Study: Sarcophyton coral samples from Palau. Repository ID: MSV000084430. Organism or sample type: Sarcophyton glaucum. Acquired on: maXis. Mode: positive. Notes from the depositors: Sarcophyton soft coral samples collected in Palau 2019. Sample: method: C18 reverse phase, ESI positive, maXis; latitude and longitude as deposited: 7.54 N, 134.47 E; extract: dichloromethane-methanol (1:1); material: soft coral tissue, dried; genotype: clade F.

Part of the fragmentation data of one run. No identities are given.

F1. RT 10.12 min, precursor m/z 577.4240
121.0725=21;
159.0932=26;
295.1750=37;
323.1874=999;
324.1904=249;
325.1994=99;
326.2378=30;
341.2009=24;
575.4179=29;
575.4624=39;
577.4318=588

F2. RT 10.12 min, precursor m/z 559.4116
105.0401=26;
107.0539=25;
119.0571=26;
121.0722=35;
123.0891=26;
131.0571=41;
133.0734=54;
143.0585=29;
145.0753=48;
159.0910=44;
171.0938=32;
173.1100=32;
197.1112=25;
199.1270=27;
201.1437=24;
275.1845=46;
301.2021=133;
303.1809=56;
307.1912=61;
556.4407=56;
557.4530=599;
559.4109=999

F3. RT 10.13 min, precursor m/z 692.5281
121.0740=16;
166.0641=22;
370.2595=23;
374.2956=155;
375.3011=33;
376.3128=24;
434.2659=53;
435.2687=19;
438.2958=369;
439.2997=120;
440.3063=19;
447.2569=18;
559.4079=53;
626.5120=25;
628.5280=343;
629.5330=125;
630.5344=32;
677.5183=18;
689.5038=78;
690.3951=18;
690.5107=185;
692.5283=999

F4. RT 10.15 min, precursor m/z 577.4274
145.0734=27;
157.0771=21;
237.1293=23;
295.1733=114;
323.1870=999;
324.1905=220;
325.2011=96;
326.2332=21;
341.2000=27;
353.1997=31;
535.3936=27;
575.3862=61;
575.4188=48;
575.4618=52

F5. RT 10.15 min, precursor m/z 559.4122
109.0705=78;
133.0746=92;
145.0746=66;
147.0903=82;
159.0946=114;
165.0675=94;
173.1082=74;
264.2566=134;
265.2391=61;
282.2631=93;
300.2754=144;
301.1737=76;
301.2027=251;
303.1802=218;
303.2162=73;
305.2313=74;
307.1896=159;
538.5137=151;
539.5165=109;
556.4402=203;
557.4514=911;
559.4184=999

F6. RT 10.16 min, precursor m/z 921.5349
305.9676=34;
565.2002=31;
583.2113=55;
593.1969=59;
594.1891=31;
595.1922=33;
625.2207=999;
626.2258=420;
627.2205=360;
628.2233=107;
642.2233=120;
643.2324=562;
644.2349=226;
645.2344=189;
646.2338=81;
903.5214=130;
904.5220=89;
905.5226=62;
906.5353=27;
918.5780=27;
919.5643=47;
921.5366=188

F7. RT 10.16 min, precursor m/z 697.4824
135.0891=12;
374.2959=16;
375.2999=21;
381.1927=21;
381.2336=31;
438.2985=27;
439.3004=43;
440.2932=43;
441.3051=17;
628.5292=17;
629.5268=31;
630.5368=75;
631.5440=16;
632.5478=13;
637.4819=24;
639.4868=12;
679.4702=13;
693.5245=25;
694.5352=306;
695.4050=17;
695.5388=163;
697.4819=999

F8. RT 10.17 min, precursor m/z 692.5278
152.0425=14;
166.0616=8;
197.0606=13;
277.2002=10;
374.2946=192;
375.2989=48;
376.3066=22;
381.1945=8;
434.2644=11;
435.2646=9;
438.2960=334;
439.3006=82;
440.2964=28;
441.3003=7;
628.5281=279;
629.5322=118;
630.5397=28;
677.5172=7;
689.5161=22;
690.5057=26;
690.5609=11;
692.5265=999

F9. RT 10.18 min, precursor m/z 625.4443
369.1948=999;
370.1989=263;
371.2035=48;
477.9865=24;
540.0029=67;
558.0180=28;
622.0283=556;
622.4901=24;
623.0322=115;
623.4696=36;
625.4435=244

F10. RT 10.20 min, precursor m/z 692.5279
152.0421=14;
197.0619=12;
352.3136=12;
374.2948=139;
375.2986=40;
376.3030=19;
423.2706=12;
434.2654=13;
438.2951=297;
439.2998=96;
440.2916=14;
443.3451=32;
449.2630=14;
557.4864=12;
558.4901=18;
628.5272=274;
629.5317=110;
630.5324=26;
677.4984=10;
689.5009=33;
690.5228=51;
692.5283=999

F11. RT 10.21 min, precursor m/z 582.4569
147.0916=25;
175.1265=28;
307.1907=75;
323.1858=65;
324.1933=48;
325.2029=999;
326.2055=203;
327.2144=71;
579.4350=184;
580.4398=104;
580.6376=23;
582.4554=182

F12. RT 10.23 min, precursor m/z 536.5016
94.0317=26;
245.2084=21;
250.2368=82;
256.2476=39;
262.2378=999;
263.2407=199;
280.2498=183;
281.2521=36;
518.4899=27
